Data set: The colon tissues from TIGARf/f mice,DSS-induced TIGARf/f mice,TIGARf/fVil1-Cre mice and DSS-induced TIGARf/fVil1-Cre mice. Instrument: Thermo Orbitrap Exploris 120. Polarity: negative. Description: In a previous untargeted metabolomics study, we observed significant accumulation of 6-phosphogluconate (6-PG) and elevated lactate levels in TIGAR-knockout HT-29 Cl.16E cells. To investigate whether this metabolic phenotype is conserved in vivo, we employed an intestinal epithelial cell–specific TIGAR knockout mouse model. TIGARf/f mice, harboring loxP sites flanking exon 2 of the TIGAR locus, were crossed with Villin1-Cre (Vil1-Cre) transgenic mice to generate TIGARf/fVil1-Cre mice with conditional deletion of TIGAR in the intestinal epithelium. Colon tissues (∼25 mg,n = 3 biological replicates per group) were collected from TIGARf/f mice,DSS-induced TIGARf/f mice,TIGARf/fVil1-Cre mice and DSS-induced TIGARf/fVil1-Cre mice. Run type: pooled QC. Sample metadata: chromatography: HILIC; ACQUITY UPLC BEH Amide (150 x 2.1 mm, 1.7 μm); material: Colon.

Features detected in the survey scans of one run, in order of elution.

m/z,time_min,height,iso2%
302.0646,8.19,3.5e4,-
217.1194,8.19,3.1e4,-
312.1063,8.19,2.5e4,-
362.0501,8.25,4.8e4,-
159.1139,8.25,2.2e4,-
231.1351,8.26,1.7e5,-
253.1170,8.26,3.7e4,-
275.0885,8.29,3.6e4,-
225.0857,8.41,2.5e4,-
289.1154,8.41,2.0e4,-
203.1038,8.42,1.1e5,-
259.0224,8.44,1.0e5,-
224.9892,8.44,3.6e4,-
326.0000,8.44,5.5e4,-
222.0149,8.45,7.6e4,-
243.9968,8.46,2.5e4,-
219.9776,8.53,4.0e4,-
300.0007,8.56,3.5e4,-
353.0038,8.60,7.8e4,-
304.5529,8.62,2.4e4,-
319.0661,8.65,5.1e4,-
154.0623,8.66,5.5e4,-
325.5820,8.66,1.1e5,-
204.9883,8.70,2.9e4,-
290.5555,8.73,2.0e4,-
230.1510,8.77,5.8e4,-
179.0461,8.79,2.2e4,-
306.0672,8.80,2.1e5,-
338.0488,8.80,2.1e5,8
306.0760,8.80,1.9e5,5
333.0286,8.80,1.9e5,-
334.0262,8.80,9.0e4,-
316.0598,8.80,8.8e4,-
254.0783,8.80,7.8e4,-
296.0634,8.80,7.4e4,-
398.1231,8.80,7.1e4,-
361.9956,8.80,6.4e4,45
219.0510,8.80,5.0e4,-
326.0430,8.80,3.2e4,-
270.0592,8.84,3.1e4,-
315.0808,8.86,7.5e4,-
207.0635,8.86,4.8e4,-
173.1044,8.91,1.3e5,-
159.1139,8.94,2.8e4,-
150.0422,8.96,3.9e4,-
227.1014,9.07,3.0e4,-
203.0232,9.31,6.5e4,-
184.0102,9.35,4.4e4,-
202.0260,9.62,5.4e4,-
323.1460,9.78,3.3e4,-
381.0086,9.89,2.2e4,-
283.0286,10.22,3.2e4,-
178.9728,10.22,3.3e4,-
200.9547,10.38,2.5e4,-
203.0866,10.64,1.0e5,-
201.0710,10.65,5.3e4,-
203.0819,10.65,2.9e4,-
282.9577,10.68,6.4e4,-
364.9604,10.75,3.2e4,-
278.0006,10.91,3.9e4,-
178.8431,11.03,2.3e4,-
355.9772,11.16,5.4e4,-
174.9471,11.17,2.6e4,-
224.7902,11.35,2.2e4,-
222.7914,11.38,3.2e4,-
295.9204,11.38,2.1e4,-
313.9310,11.38,1.2e5,-
176.8434,11.38,3.4e4,-
391.9076,11.40,2.8e4,-
310.9020,11.41,2.9e4,-
167.9833,11.41,2.5e4,-
166.9838,11.45,2.3e5,-
208.9346,11.46,2.4e4,-
273.8830,11.46,2.2e4,-
337.3113,11.47,3.8e4,-
272.8832,11.48,9.1e4,-
244.9611,11.48,2.7e4,-
389.2903,11.50,2.3e4,-
391.2878,11.53,2.6e4,-
351.2323,11.55,7.8e4,-
239.0597,11.55,6.4e4,-
387.0256,11.57,4.7e4,-
305.0231,11.58,6.7e4,-
223.0200,11.61,8.8e4,-
366.2194,11.61,3.1e4,-
263.0125,11.69,4.6e4,-
345.0149,11.70,3.8e4,-
225.9945,11.72,3.6e4,-
344.9576,11.78,2.3e4,-
246.9812,11.82,1.2e5,-
262.9551,11.83,3.4e4,-
328.9843,11.86,7.4e4,-
286.9738,11.89,4.2e4,-
368.9762,11.89,2.8e4,-
204.9706,11.92,5.6e4,-
331.9588,11.93,3.8e4,-
222.9368,11.98,2.3e4,-
289.9482,12.02,3.3e4,-
249.9557,12.03,3.0e4,-
198.9042,12.14,2.1e4,-
245.8948,12.14,5.4e4,-
243.8993,12.16,1.4e5,-
392.9759,12.18,5.6e4,-
243.0061,12.18,2.4e4,-
167.8367,12.26,2.1e4,-
244.8971,12.30,2.3e4,-
209.9490,12.31,5.2e4,-
169.8340,12.34,2.7e4,-
221.8747,12.35,2.4e4,-
378.9805,12.37,2.2e4,-
289.9021,12.38,3.8e4,-
204.9245,12.38,4.5e4,-
339.9267,12.38,3.9e4,-
161.9136,12.40,1.1e5,-
160.9355,12.45,9.0e4,-
238.9127,12.46,3.8e4,-
159.0095,12.47,3.9e4,-
374.8794,12.47,3.7e4,-
336.8990,12.48,3.0e4,-
316.8901,12.48,2.8e4,-
354.8654,12.48,2.5e4,-
184.9612,12.49,3.1e4,-
159.9391,12.49,2.4e4,-
178.9837,12.51,2.5e5,-
174.9543,12.51,1.1e5,-
198.9907,12.51,8.0e4,-
218.9762,12.51,5.5e4,-
300.9681,12.51,3.6e4,-
300.0077,12.51,3.4e4,-
281.9968,12.51,2.5e4,-
258.9577,12.52,2.3e5,-
314.8734,12.52,1.8e5,-
294.8880,12.52,1.7e5,-
280.9974,12.52,1.6e5,-
278.9432,12.52,1.6e5,-
155.9470,12.52,1.3e5,-
173.9575,12.52,1.2e5,-
392.8501,12.52,1.1e5,-
315.9273,12.52,7.5e4,-
276.9318,12.52,3.8e4,-
279.9423,12.52,2.5e4,-
304.9279,12.52,2.1e4,-
310.9020,12.53,2.0e5,-
176.9837,12.53,1.1e5,-
182.9641,12.53,8.2e4,-
299.0252,12.53,4.8e4,-
358.9741,12.53,4.4e4,-
311.9015,12.53,4.4e4,-
373.0446,12.53,3.3e4,-
301.0039,12.53,2.8e4,-
380.9562,12.53,2.7e4,-
333.8842,12.53,2.5e4,-
290.8835,12.53,2.3e4,-
374.8939,12.54,2.6e5,-
156.9441,12.54,8.8e4,-
339.9634,12.54,5.8e4,-
196.9357,12.54,2.3e4,-
179.9832,12.54,2.2e4,-
255.9061,12.55,5.9e4,-
274.8805,12.55,5.7e4,-
214.9139,12.55,3.2e4,-
312.8982,12.55,3.1e4,-
316.8698,12.55,2.9e4,-
295.8873,12.55,2.6e4,-
293.8910,12.56,2.4e5,-
338.9064,12.56,4.9e4,-
332.8840,12.57,1.1e5,-
194.9398,12.57,8.9e4,-
197.9934,12.57,8.0e4,-
198.9541,12.57,4.3e4,-
340.9594,12.57,3.8e4,-
235.9208,12.57,3.8e4,-
244.9609,12.57,3.6e4,-
362.9998,12.58,7.9e4,-
356.9199,12.58,7.7e4,-
292.9458,12.58,6.8e4,-
232.9401,12.58,2.2e4,-
222.0297,12.59,2.5e4,-
393.8499,12.59,2.5e4,-
316.9256,12.61,8.2e4,-
274.9715,12.61,3.6e4,-
370.8681,12.63,5.3e4,-
398.9304,12.63,4.9e4,-
315.8729,12.63,3.8e4,-
376.8906,12.64,4.0e4,-
275.9299,12.66,4.4e4,-
299.9665,12.66,3.4e4,-
203.0874,12.68,4.8e4,-
330.9023,12.71,2.6e4,-
278.9973,12.72,8.0e4,-
226.0292,12.74,6.1e4,-
176.9063,12.77,5.5e4,-
394.9045,12.79,2.3e4,-
354.9375,12.79,2.2e4,-
201.0201,12.80,9.8e4,-
256.1269,12.81,2.1e4,-
158.1267,12.82,4.1e4,-
174.9067,12.83,5.6e4,-
253.0400,12.84,4.7e4,-
200.0499,12.84,4.2e4,-
